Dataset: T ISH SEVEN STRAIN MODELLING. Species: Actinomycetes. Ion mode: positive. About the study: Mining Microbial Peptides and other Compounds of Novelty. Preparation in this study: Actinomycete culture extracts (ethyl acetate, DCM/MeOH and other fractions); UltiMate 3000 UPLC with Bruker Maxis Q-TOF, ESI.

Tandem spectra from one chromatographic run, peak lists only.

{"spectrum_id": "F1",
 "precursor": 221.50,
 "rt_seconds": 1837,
 "MZ": [221.50,202.34,202.25,202.17,201.90,196.93,196.90,196.88,196.85,196.80,196.77,184.13,183.48,87.49,87.47,83.02,73.58,69.63],
 "height": [1.00,0.15,0.59,0.14,0.03,0.09,0.06,0.03,0.34,0.07,0.11,0.03,0.03,0.08,0.03,0.04,0.17,0.03]}

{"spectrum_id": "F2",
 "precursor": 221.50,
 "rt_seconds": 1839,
 "MZ": [221.50,202.34,202.25,202.17,197.01,196.93,196.90,196.85,196.82,196.80,196.77,184.21,141.01,88.45,87.49,83.02,73.58,73.58],
 "height": [1.00,0.16,0.57,0.15,0.03,0.10,0.05,0.33,0.03,0.06,0.12,0.04,0.03,0.03,0.07,0.05,0.03,0.13]}

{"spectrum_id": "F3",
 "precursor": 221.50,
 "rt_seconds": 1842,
 "MZ": [221.52,221.50,221.48,202.34,202.28,202.25,202.17,196.93,196.90,196.85,196.81,196.77,196.72,184.22,138.03,87.49,83.02,73.57],
 "height": [0.04,1.00,0.05,0.16,0.04,0.58,0.15,0.09,0.08,0.34,0.07,0.09,0.04,0.04,0.03,0.07,0.06,0.16]}

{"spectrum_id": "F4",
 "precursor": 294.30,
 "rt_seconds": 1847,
 "MZ": [294.31,282.24,221.50,202.25,196.92,196.85,196.76,184.23,141.00,125.88,103.27,102.57,90.25,87.86,87.49,87.46,83.02,73.57],
 "height": [0.37,0.02,1.00,0.57,0.10,0.33,0.10,0.03,0.02,0.03,0.03,0.03,0.03,0.03,0.07,0.03,0.04,0.10]}

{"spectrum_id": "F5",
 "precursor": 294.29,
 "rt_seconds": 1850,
 "MZ": [294.31,294.28,221.51,221.48,202.34,202.26,202.17,196.93,196.90,196.85,196.80,196.77,196.75,87.49,87.47,83.02,73.58,73.57],
 "height": [0.49,0.07,1.00,0.08,0.15,0.58,0.15,0.08,0.05,0.33,0.07,0.10,0.05,0.07,0.04,0.05,0.18,0.05]}

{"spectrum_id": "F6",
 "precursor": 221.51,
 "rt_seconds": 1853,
 "MZ": [221.51,202.25,196.93,196.85,196.77,184.17,158.08,140.81,126.90,109.81,99.35,87.49,83.02,73.57,72.10,64.66,59.79],
 "height": [1.00,0.56,0.10,0.34,0.12,0.04,0.02,0.03,0.03,0.03,0.03,0.07,0.06,0.12,0.02,0.02,0.02]}

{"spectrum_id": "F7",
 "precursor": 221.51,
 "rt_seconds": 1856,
 "MZ": [221.56,221.51,221.47,202.34,202.25,202.17,196.93,196.90,196.85,196.80,196.77,184.17,87.51,87.49,83.02,73.58,73.58,73.57],
 "height": [0.03,1.00,0.03,0.16,0.58,0.16,0.11,0.04,0.34,0.07,0.10,0.03,0.04,0.07,0.06,0.10,0.07,0.06]}

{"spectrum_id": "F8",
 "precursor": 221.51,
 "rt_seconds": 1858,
 "MZ": [221.51,202.34,202.26,202.17,196.93,196.90,196.85,196.80,196.77,196.75,188.96,184.18,87.51,87.49,87.47,83.02,73.57,72.79],
 "height": [1.00,0.15,0.56,0.16,0.11,0.07,0.32,0.07,0.11,0.04,0.03,0.03,0.04,0.07,0.03,0.05,0.15,0.03]}

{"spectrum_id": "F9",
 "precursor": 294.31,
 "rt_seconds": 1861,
 "MZ": [294.29,221.51,218.77,202.26,196.93,196.85,196.77,196.72,184.19,140.71,126.06,111.29,107.62,87.63,87.49,83.02,77.51,74.25],
 "height": [0.44,1.00,0.03,0.59,0.10,0.34,0.11,0.04,0.03,0.03,0.03,0.03,0.02,0.03,0.07,0.06,0.02,0.03]}

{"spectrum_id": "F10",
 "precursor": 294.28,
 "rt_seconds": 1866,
 "MZ": [294.24,294.12,258.74,243.97,235.03,221.51,202.25,196.93,196.85,196.77,184.27,100.88,96.52,90.28,87.49,87.47,83.02,73.56],
 "height": [0.36,0.04,0.03,0.02,0.03,1.00,0.57,0.10,0.33,0.09,0.04,0.03,0.02,0.03,0.07,0.03,0.06,0.11]}

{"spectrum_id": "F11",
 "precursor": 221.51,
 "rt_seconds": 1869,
 "MZ": [221.58,221.51,202.34,202.25,202.17,197.01,196.95,196.93,196.90,196.85,196.80,196.77,184.28,87.49,83.02,73.57,73.56,73.56],
 "height": [0.03,1.00,0.15,0.58,0.17,0.03,0.04,0.10,0.05,0.34,0.09,0.11,0.03,0.07,0.05,0.04,0.10,0.11]}

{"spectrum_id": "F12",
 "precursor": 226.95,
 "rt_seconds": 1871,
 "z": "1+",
 "MZ": [221.53,221.51,202.34,202.25,202.17,196.98,196.93,196.90,196.85,196.80,196.77,196.71,158.96,90.98,87.49,83.02,73.58,73.57],
 "height": [0.05,1.00,0.15,0.59,0.13,0.04,0.11,0.05,0.34,0.07,0.10,0.03,0.09,0.25,0.08,0.05,0.15,0.04]}

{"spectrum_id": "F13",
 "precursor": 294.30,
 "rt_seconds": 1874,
 "MZ": [294.32,221.54,221.51,221.48,202.33,202.25,202.17,196.95,196.93,196.89,196.85,196.80,196.76,196.74,87.49,83.02,73.58,73.57],
 "height": [0.47,0.04,1.00,0.04,0.15,0.57,0.14,0.03,0.10,0.07,0.33,0.07,0.10,0.03,0.07,0.07,0.14,0.03]}

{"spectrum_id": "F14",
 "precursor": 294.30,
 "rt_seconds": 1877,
 "MZ": [294.26,221.51,202.34,202.25,202.17,196.95,196.93,196.90,196.88,196.85,196.80,196.77,171.97,164.04,87.51,87.49,83.02,73.57],
 "height": [0.45,1.00,0.16,0.60,0.16,0.03,0.10,0.06,0.03,0.33,0.08,0.09,0.03,0.03,0.03,0.07,0.05,0.14]}

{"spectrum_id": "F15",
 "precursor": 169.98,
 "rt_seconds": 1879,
 "MZ": [163.54,144.61,130.18,128.95,127.97,111.98,89.94,87.49,83.02,73.58,73.57,72.94,70.96,65.32,61.86,60.97,58.88,55.38],
 "height": [0.04,0.03,0.03,1.00,0.07,0.59,0.05,0.09,0.08,0.04,0.23,0.04,0.16,0.03,0.03,0.03,0.03,0.23]}

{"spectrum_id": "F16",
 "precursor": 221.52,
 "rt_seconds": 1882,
 "MZ": [221.52,202.33,202.25,202.17,196.93,196.90,196.85,196.80,196.77,184.28,184.21,87.51,87.49,87.46,83.02,73.58,73.57,73.57],
 "height": [1.00,0.16,0.59,0.15,0.10,0.06,0.33,0.07,0.11,0.03,0.03,0.03,0.05,0.03,0.05,0.07,0.15,0.04]}

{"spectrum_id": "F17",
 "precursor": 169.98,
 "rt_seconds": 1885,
 "MZ": [128.95,127.97,113.96,111.98,89.94,87.49,83.02,73.58,73.57,72.94,70.96,55.38],
 "height": [1.00,0.06,0.04,0.52,0.03,0.03,0.03,0.06,0.02,0.02,0.20,0.06]}

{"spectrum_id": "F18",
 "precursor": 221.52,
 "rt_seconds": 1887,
 "MZ": [221.52,202.25,196.93,196.85,196.77,184.29,135.28,117.88,95.51,87.49,83.02,73.58,58.36,53.90,50.46],
 "height": [1.00,0.57,0.10,0.33,0.10,0.03,0.03,0.02,0.02,0.07,0.05,0.12,0.02,0.03,0.03]}

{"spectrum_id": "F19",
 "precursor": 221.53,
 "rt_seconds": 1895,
 "MZ": [221.52,202.42,202.33,202.25,202.17,196.93,196.90,196.87,196.85,196.80,196.77,196.75,133.84,87.49,83.02,73.58,73.58,73.57],
 "height": [1.00,0.03,0.15,0.58,0.15,0.10,0.07,0.05,0.33,0.08,0.10,0.04,0.03,0.08,0.04,0.06,0.13,0.03]}

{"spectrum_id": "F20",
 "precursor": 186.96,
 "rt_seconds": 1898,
 "MZ": [184.26,152.83,147.72,145.93,128.95,125.20,118.39,101.33,92.87,87.49,86.94,83.02,81.46,73.57,73.57,61.04,55.38,51.27],
 "height": [0.22,0.15,0.15,0.71,0.72,0.16,0.19,0.15,0.14,0.47,0.15,0.40,0.14,0.23,0.74,0.14,1.00,0.14]}

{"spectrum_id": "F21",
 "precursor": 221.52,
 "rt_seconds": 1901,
 "MZ": [221.53,202.33,202.25,202.17,196.94,196.93,196.90,196.85,196.80,196.77,90.30,87.51,87.49,87.46,83.02,73.57,73.57,73.56],
 "height": [1.00,0.17,0.59,0.13,0.03,0.10,0.06,0.35,0.08,0.09,0.03,0.04,0.08,0.05,0.07,0.14,0.08,0.03]}

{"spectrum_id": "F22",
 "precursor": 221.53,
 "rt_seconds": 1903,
 "MZ": [221.53,221.51,202.33,202.25,202.17,196.92,196.89,196.84,196.79,196.76,164.35,133.12,87.49,87.46,83.02,73.57,73.57,73.57],
 "height": [1.00,0.04,0.14,0.58,0.15,0.11,0.04,0.35,0.07,0.11,0.03,0.03,0.08,0.03,0.07,0.03,0.06,0.12]}

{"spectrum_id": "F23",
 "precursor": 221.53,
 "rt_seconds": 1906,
 "MZ": [221.56,221.53,213.65,202.33,202.25,202.17,202.08,196.92,196.89,196.84,196.80,196.76,120.26,87.49,83.01,73.58,73.57,73.57],
 "height": [0.04,1.00,0.03,0.16,0.59,0.16,0.04,0.11,0.08,0.33,0.07,0.09,0.03,0.07,0.06,0.10,0.09,0.11]}

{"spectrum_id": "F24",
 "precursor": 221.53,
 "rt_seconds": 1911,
 "MZ": [221.53,202.33,202.25,202.17,196.92,196.89,196.87,196.84,196.79,196.76,184.36,184.28,141.12,87.51,87.49,83.02,73.58,73.58],
 "height": [1.00,0.14,0.59,0.15,0.11,0.05,0.04,0.35,0.07,0.08,0.03,0.03,0.03,0.04,0.08,0.06,0.08,0.13]}

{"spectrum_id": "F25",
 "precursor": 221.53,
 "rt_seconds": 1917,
 "MZ": [221.56,221.53,221.51,202.34,202.25,202.17,197.01,196.92,196.89,196.88,196.84,196.79,196.76,196.72,87.49,87.46,83.02,73.58],
 "height": [0.06,1.00,0.05,0.16,0.58,0.15,0.03,0.11,0.07,0.03,0.32,0.09,0.10,0.03,0.07,0.05,0.06,0.14]}
